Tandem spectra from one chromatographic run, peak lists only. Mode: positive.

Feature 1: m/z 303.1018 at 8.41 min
mz,Relative intensity
301.100,15
289.091,100
280.086,76
272.070,13
271.088,24
256.054,6
236.927,6
225.092,7
197.101,6
168.047,9

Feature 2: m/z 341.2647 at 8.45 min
mz,Relative intensity
341.267,100
328.895,9
316.090,10
287.017,10
266.312,7
229.087,7
228.912,8
162.134,11
143.084,7
101.071,12

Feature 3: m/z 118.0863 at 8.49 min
mz,Relative intensity
118.085,100
109.022,5

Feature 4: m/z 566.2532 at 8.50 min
mz,Relative intensity
372.117,3
314.148,5
313.140,20
271.102,4
258.076,2
257.080,5
255.119,15
254.116,100
215.030,4
105.033,21

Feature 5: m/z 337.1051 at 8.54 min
mz,Relative intensity
337.104,100
335.162,69
324.104,14
317.704,12
314.158,12
309.922,13
308.906,13
300.085,11
286.058,12
283.106,11

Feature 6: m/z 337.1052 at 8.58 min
mz,Relative intensity
337.104,100
335.168,26
310.108,10
305.121,11
303.150,10
230.054,13
205.091,10
182.088,10
161.136,10
147.120,12

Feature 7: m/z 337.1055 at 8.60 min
mz,Relative intensity
337.105,100
314.895,13
312.908,17
308.910,21
308.100,10
305.863,13
265.073,11
258.027,13
201.047,10
181.057,10

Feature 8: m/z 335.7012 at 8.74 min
mz,Relative intensity
315.678,92
306.191,90
293.119,49
258.155,51
233.079,52
203.182,71
161.133,100
159.031,49
115.987,51
105.069,59

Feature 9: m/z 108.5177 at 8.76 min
mz,Relative intensity
98.513,100
96.009,14
95.028,11
89.938,12
89.473,5

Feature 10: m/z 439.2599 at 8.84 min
mz,Relative intensity
420.694,4
418.692,9
418.193,31
410.188,17
409.689,76
409.411,6
409.186,100
403.188,8
400.182,8
397.205,5

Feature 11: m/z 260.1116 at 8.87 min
mz,Relative intensity
258.108,48
249.104,65
237.096,61
229.052,100
228.090,93
227.066,62
219.083,49
217.050,72
205.049,90
189.056,35

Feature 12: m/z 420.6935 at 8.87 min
mz,Relative intensity
420.695,4
419.158,5
418.688,5
418.190,23
410.189,6
409.686,45
409.185,100
401.186,3
400.183,5
323.163,3

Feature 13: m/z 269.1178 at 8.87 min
mz,Relative intensity
260.107,18
258.110,21
237.095,87
228.092,100
219.087,16
214.093,10
210.080,10
207.072,11
191.060,13
165.057,10

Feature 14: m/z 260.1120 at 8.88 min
mz,Relative intensity
240.107,16
237.095,16
230.055,18
229.049,100
228.092,63
227.068,20
217.049,73
205.048,49
190.053,15
189.055,44

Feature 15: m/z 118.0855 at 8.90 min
mz,Relative intensity
118.087,100
100.072,5

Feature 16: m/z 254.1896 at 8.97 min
mz,Relative intensity
254.189,100
239.940,13
232.932,24
198.127,67
187.135,18
186.133,22
182.097,28
180.061,12
168.076,20
130.069,22

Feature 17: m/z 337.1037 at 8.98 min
mz,Relative intensity
337.105,100
332.679,8
331.219,8
303.060,9
218.127,8
208.950,7
169.012,8
156.990,10
137.093,7
105.067,7

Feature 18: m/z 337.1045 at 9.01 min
mz,Relative intensity
337.104,100
321.264,13
308.899,12
293.359,17
251.908,12
230.918,13
198.097,12
178.106,17
127.037,18
101.951,12

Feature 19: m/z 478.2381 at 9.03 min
mz,Relative intensity
478.238,70
422.176,14
316.206,14
251.163,22
250.159,100
236.140,10
235.134,10
234.130,15
220.109,12
206.097,10

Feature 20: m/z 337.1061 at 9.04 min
mz,Relative intensity
337.103,100
335.257,32
330.905,10
319.233,10
316.881,11
313.141,11
255.071,14
235.139,13
175.040,10
159.118,10

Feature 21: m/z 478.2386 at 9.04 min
mz,Relative intensity
478.238,97
422.175,11
316.206,9
251.162,23
251.067,5
250.158,100
235.134,21
234.128,15
220.112,16
213.055,5

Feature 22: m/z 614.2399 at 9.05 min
mz,Relative intensity
614.237,100
594.786,11
494.805,7
474.383,8
407.457,8
335.128,11
303.105,9
302.098,29
297.848,7
103.986,12

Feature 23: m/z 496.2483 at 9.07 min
mz,Relative intensity
496.245,100
314.150,21
313.150,35
257.083,63
253.180,23
252.177,80
250.156,29
220.103,18
215.038,27
196.111,24

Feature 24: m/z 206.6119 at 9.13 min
mz,Relative intensity
204.108,100
195.104,47
186.100,15
177.101,6
149.095,6
135.119,6
121.101,6
118.970,6
107.083,8
79.056,7

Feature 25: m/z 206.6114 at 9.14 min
mz,Relative intensity
204.108,100
195.104,37
186.092,7
183.099,6
173.110,6
172.103,6
170.119,8
135.115,8
128.983,7
95.084,8

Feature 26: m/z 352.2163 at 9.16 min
mz,Relative intensity
352.219,100
333.237,13
304.140,5
204.108,16
203.028,5
195.105,16
186.103,7
181.106,8
179.113,5
168.099,6

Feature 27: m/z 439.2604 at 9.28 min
mz,Relative intensity
405.117,10
387.115,16
375.660,12
369.095,13
350.129,43
341.122,100
332.113,28
313.142,14
308.050,9
257.080,16

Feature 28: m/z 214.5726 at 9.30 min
mz,Relative intensity
212.114,10
212.071,100
203.064,52
203.027,11
197.052,13
194.054,10
191.043,11
189.051,10
184.037,12
181.095,9

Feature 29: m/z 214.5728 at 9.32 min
mz,Relative intensity
213.061,7
212.070,100
203.065,48
194.152,7
194.067,8
181.051,8
155.019,7
152.031,9
141.020,7
116.002,12

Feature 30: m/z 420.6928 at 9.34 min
mz,Relative intensity
419.154,4
353.130,5
351.132,6
350.126,60
343.115,4
342.125,6
341.123,100
332.120,42
313.146,5
253.083,4

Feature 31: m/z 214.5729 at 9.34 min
mz,Relative intensity
212.072,99
211.076,13
203.241,13
203.065,100
194.055,32
179.079,14
178.073,12
176.042,15
156.024,13
81.066,13

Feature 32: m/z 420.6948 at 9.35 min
mz,Relative intensity
369.736,16
350.125,53
348.305,17
342.124,37
341.123,100
339.672,16
332.109,34
320.099,20
303.855,17
212.079,18

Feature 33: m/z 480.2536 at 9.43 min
mz,Relative intensity
480.253,47
424.194,27
363.261,12
355.241,11
253.178,31
252.175,100
250.157,18
196.114,26
181.087,13
173.131,11

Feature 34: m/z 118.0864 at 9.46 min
mz,Relative intensity
118.085,100
94.945,10

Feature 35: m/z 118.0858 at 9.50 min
mz,Relative intensity
118.086,100
76.925,6

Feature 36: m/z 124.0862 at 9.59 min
mz,Relative intensity
124.086,100
116.970,4

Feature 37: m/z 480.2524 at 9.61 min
mz,Relative intensity
480.255,55
425.204,27
424.193,65
252.175,100
251.068,25
241.085,13
198.124,13
196.111,55
184.109,17
182.090,14

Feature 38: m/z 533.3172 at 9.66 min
mz,Relative intensity
533.318,4
446.264,4
445.264,3
252.166,5
251.161,25
250.159,100
236.139,3
235.135,16
234.125,7
220.111,13

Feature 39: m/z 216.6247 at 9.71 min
mz,Relative intensity
215.121,12
214.120,84
207.026,14
205.116,100
196.121,23
193.048,11
174.900,11
170.048,12
161.040,12
156.069,17

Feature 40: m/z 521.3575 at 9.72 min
mz,Relative intensity
374.750,6
363.240,3
355.237,21
354.732,28
354.234,100
321.209,5
214.123,5
205.118,11
196.111,6
128.986,4

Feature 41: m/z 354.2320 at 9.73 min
mz,Relative intensity
354.233,100
214.124,3
205.116,10
196.106,11
191.121,5
173.118,4
133.101,3
110.972,4
95.084,3
93.069,9

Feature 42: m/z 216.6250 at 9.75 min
mz,Relative intensity
214.127,22
206.111,18
205.116,100
204.096,13
193.060,38
181.101,15
174.956,16
170.043,15
161.037,16
135.929,15

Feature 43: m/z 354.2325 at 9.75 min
mz,Relative intensity
354.232,100
349.056,15
347.253,8
311.787,9
297.063,8
296.912,8
228.147,9
121.070,7
81.069,12
77.001,8

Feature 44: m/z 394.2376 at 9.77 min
mz,Relative intensity
378.309,13
353.252,17
325.218,11
250.137,11
206.152,13
177.091,11
169.168,13
143.086,13
121.028,100
109.063,11

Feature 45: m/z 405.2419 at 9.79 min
mz,Relative intensity
405.247,39
403.191,27
295.134,19
282.122,16
257.115,20
255.099,53
243.109,23
189.055,100
163.150,16
131.053,15

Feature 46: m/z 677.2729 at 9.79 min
mz,Relative intensity
677.272,100
544.830,6
458.760,6
435.219,5
404.195,24
403.188,76
378.928,9
361.078,5
336.258,5
265.070,5

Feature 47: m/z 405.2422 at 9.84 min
mz,Relative intensity
405.240,52
403.186,42
281.116,18
269.117,37
256.105,13
255.101,83
203.069,21
189.055,100
163.147,16
131.049,20

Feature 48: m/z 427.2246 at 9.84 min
mz,Relative intensity
427.224,100
425.227,2
407.818,2
396.239,2
382.213,5
381.206,11
381.140,2
363.713,2
325.133,2
320.882,2

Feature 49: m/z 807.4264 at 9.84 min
mz,Relative intensity
602.294,2
429.236,3
428.227,29
427.225,100
405.240,3
404.191,8
403.189,43
381.202,4
255.097,4

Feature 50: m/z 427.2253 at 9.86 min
mz,Relative intensity
427.225,100
406.031,3
398.142,3
396.244,3
383.211,3
381.205,13
362.157,5
353.218,5
325.141,4
248.103,3

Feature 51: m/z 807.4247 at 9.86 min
mz,Relative intensity
807.433,3
468.253,2
429.239,5
428.226,22
427.223,100
427.151,3
405.229,3
404.187,8
403.185,45
381.203,3

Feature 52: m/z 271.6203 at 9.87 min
mz,Relative intensity
258.110,37
249.102,34
238.088,44
237.093,99
228.095,100
219.089,56
209.059,38
197.089,33
171.064,31
164.063,32

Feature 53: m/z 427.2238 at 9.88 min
mz,Relative intensity
427.221,100
396.385,8
381.204,9
336.816,8
314.983,8
266.152,13
250.139,8
233.122,8
161.141,8
83.087,8

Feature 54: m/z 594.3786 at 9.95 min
mz,Relative intensity
594.378,100
580.383,5
534.250,3
523.844,3
467.296,3
460.226,3
419.239,3
410.759,3
355.223,3
354.211,3

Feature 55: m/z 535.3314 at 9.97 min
mz,Relative intensity
535.338,7
533.329,3
313.147,3
253.178,23
252.175,100
196.112,33
184.111,3
182.093,6
181.088,14
168.083,5

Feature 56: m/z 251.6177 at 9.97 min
mz,Relative intensity
240.108,100
229.164,13
227.072,14
220.111,18
207.096,13
203.066,20
186.052,31
181.050,12
178.025,17
168.043,50

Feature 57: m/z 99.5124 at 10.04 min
mz,Relative intensity
98.007,47
97.029,82
97.006,93
96.013,60
89.953,53
88.027,100
88.006,71

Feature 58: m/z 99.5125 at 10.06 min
mz,Relative intensity
97.009,31
88.025,100

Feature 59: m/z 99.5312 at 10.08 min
mz,Relative intensity
97.008,100
89.003,71
88.007,81
74.940,83

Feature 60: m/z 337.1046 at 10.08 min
mz,Relative intensity
337.102,100
335.230,71
332.219,16
331.215,85
330.877,15
313.207,46
290.361,15
135.011,15
126.130,14
97.102,28

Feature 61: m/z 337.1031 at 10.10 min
mz,Relative intensity
337.101,100
335.257,31
335.221,14
331.224,23
317.250,13
315.658,10
294.734,13
288.886,9
237.224,9
110.107,12

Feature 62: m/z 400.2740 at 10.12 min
mz,Relative intensity
400.277,100
337.220,6
335.258,10
317.245,10
312.168,5
271.237,4
149.101,4
128.989,4
127.038,5
83.085,6

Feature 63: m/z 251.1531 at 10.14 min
mz,Relative intensity
229.140,9
228.137,100
228.097,8
219.134,32
214.123,14
196.088,5
170.997,4
165.006,6
146.995,10
110.976,7

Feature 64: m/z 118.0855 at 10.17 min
mz,Relative intensity
118.085,100
113.029,5

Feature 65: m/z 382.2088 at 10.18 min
mz,Relative intensity
382.203,100
365.242,46
355.825,36
339.158,99
335.258,49
331.224,37
316.898,51
313.142,43
171.123,35
166.050,36

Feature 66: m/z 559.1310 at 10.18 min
mz,Relative intensity
559.131,100
557.344,2
448.120,1
374.111,2
373.099,4
371.107,2
357.067,1
225.056,2
223.060,2
80.949,1

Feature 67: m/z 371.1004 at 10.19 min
mz,Relative intensity
371.098,31
356.078,25
355.070,100
303.013,18
299.061,55
287.006,18
285.008,82
283.023,20
268.978,47
91.056,31

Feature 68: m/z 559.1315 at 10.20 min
mz,Relative intensity
559.131,100
447.122,1
374.100,2
373.099,4
371.098,2
357.070,2
299.065,1
225.068,1
225.036,1
223.064,2

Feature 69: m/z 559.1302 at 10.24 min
mz,Relative intensity
559.132,100
515.193,6
467.179,5
463.529,4
450.125,5
422.137,6
345.393,5
247.115,5
206.967,4
181.077,6

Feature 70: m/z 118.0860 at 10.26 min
mz,Relative intensity
118.088,100
87.994,7
76.931,14

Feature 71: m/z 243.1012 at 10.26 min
mz,Relative intensity
243.104,100
220.907,12
217.905,12
189.054,30
187.042,12
185.088,13
141.065,14
131.049,31
115.047,11
85.101,17

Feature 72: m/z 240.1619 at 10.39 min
mz,Relative intensity
226.151,81
226.126,22
217.147,100
208.139,26
190.043,11
167.024,44
150.017,10
149.012,37
131.001,36
85.100,10

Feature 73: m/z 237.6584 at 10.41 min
mz,Relative intensity
226.153,59
217.144,100
208.142,11
167.019,19
157.038,15
156.887,10
149.014,69
137.134,10
131.003,14
95.057,11

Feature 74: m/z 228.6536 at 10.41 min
mz,Relative intensity
215.066,21
213.054,32
204.969,20
187.036,53
185.063,23
175.036,100
171.045,22
159.044,81
157.064,25
119.968,25

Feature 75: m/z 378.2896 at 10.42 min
mz,Relative intensity
378.291,100
360.250,7
359.243,10
341.307,19
341.237,11
323.227,7
267.270,7
223.047,8
131.001,10
112.028,15

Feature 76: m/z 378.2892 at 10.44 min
mz,Relative intensity
378.291,100
341.306,13
323.108,8
314.116,8
298.963,11
270.915,9
267.278,8
131.001,13
121.025,12
112.026,8

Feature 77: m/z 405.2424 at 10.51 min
mz,Relative intensity
405.243,100
373.212,2
343.171,2
244.103,7
243.102,34
227.072,7
213.054,2
211.074,4
199.085,2
197.062,3

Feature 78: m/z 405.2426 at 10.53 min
mz,Relative intensity
405.242,100
396.251,1
373.217,3
357.183,1
281.113,2
244.108,3
243.102,22
228.068,1
227.072,3
189.054,2

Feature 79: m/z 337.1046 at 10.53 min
mz,Relative intensity
337.105,100
314.146,9
311.373,10
293.145,14
288.902,10
260.114,11
185.969,12
145.105,10
138.052,12
131.988,12

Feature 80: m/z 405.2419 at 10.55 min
mz,Relative intensity
405.242,100
403.194,5
340.227,2
331.043,3
244.105,7
243.101,26
229.079,3
227.067,4
207.984,3
171.079,2

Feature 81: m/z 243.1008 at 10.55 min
mz,Relative intensity
243.097,100
238.917,12
201.050,17
189.053,24
185.106,15
174.077,10
164.920,12
161.969,10
153.064,11
131.048,30

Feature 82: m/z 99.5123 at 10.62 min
mz,Relative intensity
98.009,20
97.010,100
96.003,20
88.005,32

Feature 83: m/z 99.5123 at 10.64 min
mz,Relative intensity
98.008,14
97.010,100
88.024,9
88.008,13

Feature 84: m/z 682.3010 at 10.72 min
mz,Relative intensity
682.301,100
613.234,7
598.214,6
580.202,7
381.204,9
368.149,10
339.106,6
302.104,19
286.071,9
269.078,6

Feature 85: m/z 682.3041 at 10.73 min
mz,Relative intensity
682.301,100
626.236,4
368.147,14
326.103,4
325.140,4
302.102,24
301.091,3
300.081,3
297.114,3
287.074,3

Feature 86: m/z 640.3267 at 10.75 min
mz,Relative intensity
640.327,100
397.271,20
396.250,63
266.152,27
204.072,13
203.070,40
196.112,15
181.089,23
166.050,68
121.029,16

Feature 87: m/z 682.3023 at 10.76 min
mz,Relative intensity
682.296,100
637.292,6
620.735,6
613.232,7
368.154,9
338.135,7
302.105,12
300.082,8
268.063,6
100.953,6

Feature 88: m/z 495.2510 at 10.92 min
mz,Relative intensity
495.253,100
493.296,4
477.357,4
429.279,4
341.651,4
336.131,20
335.128,22
284.804,6
251.068,4
241.042,5

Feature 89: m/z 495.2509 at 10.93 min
mz,Relative intensity
495.252,100
493.305,5
483.468,4
444.243,4
429.274,6
388.258,4
376.157,4
336.127,16
335.128,48
282.252,4

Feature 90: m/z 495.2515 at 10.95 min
mz,Relative intensity
495.253,100
481.277,4
464.802,4
429.134,4
383.134,5
358.864,4
342.860,4
335.124,45
295.688,4
161.133,4

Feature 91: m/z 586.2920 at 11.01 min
mz,Relative intensity
586.293,100
584.169,4
583.325,5
542.723,5
404.204,10
403.186,47
194.941,5
178.072,5
128.955,4
99.988,4

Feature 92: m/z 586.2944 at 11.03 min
mz,Relative intensity
586.290,100
448.691,3
446.721,4
404.201,6
403.186,40
402.455,3
309.117,3
299.157,3
256.856,3
189.087,3

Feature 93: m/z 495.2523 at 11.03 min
mz,Relative intensity
495.250,100
492.420,6
485.929,6
405.792,4
382.841,5
336.127,21
335.123,54
279.977,5
265.108,6
173.996,4

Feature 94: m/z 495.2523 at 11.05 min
mz,Relative intensity
495.247,100
413.252,7
376.140,5
369.064,5
346.799,5
336.124,12
335.125,55
268.814,5
229.084,5
132.120,7

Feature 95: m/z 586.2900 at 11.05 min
mz,Relative intensity
586.294,100
583.402,9
583.373,10
524.750,10
503.206,16
404.203,16
403.182,54
340.108,10
285.954,10
111.090,10

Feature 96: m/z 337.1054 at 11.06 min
mz,Relative intensity
337.106,100
335.224,8
313.668,12
312.787,8
308.087,10
304.372,9
294.899,10
248.998,7
196.094,7
187.035,9

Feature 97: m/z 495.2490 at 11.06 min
mz,Relative intensity
495.255,89
493.303,12
373.737,11
353.124,20
336.125,12
335.120,100
335.058,11
322.951,12
284.047,11
273.016,14

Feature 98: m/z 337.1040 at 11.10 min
mz,Relative intensity
337.106,100
317.189,12
311.881,10
298.308,36
279.137,9
257.159,11
253.886,9
170.980,8
162.011,8
136.012,10

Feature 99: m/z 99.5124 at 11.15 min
mz,Relative intensity
97.009,65
88.118,24
88.005,100

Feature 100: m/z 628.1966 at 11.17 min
mz,Relative intensity
445.126,52
373.094,28
371.102,54
356.066,30
355.070,46
300.063,30
285.010,32
283.024,20
225.045,39
223.063,100

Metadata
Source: Citrus sinensis
Acquired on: maXis 4G
Preparation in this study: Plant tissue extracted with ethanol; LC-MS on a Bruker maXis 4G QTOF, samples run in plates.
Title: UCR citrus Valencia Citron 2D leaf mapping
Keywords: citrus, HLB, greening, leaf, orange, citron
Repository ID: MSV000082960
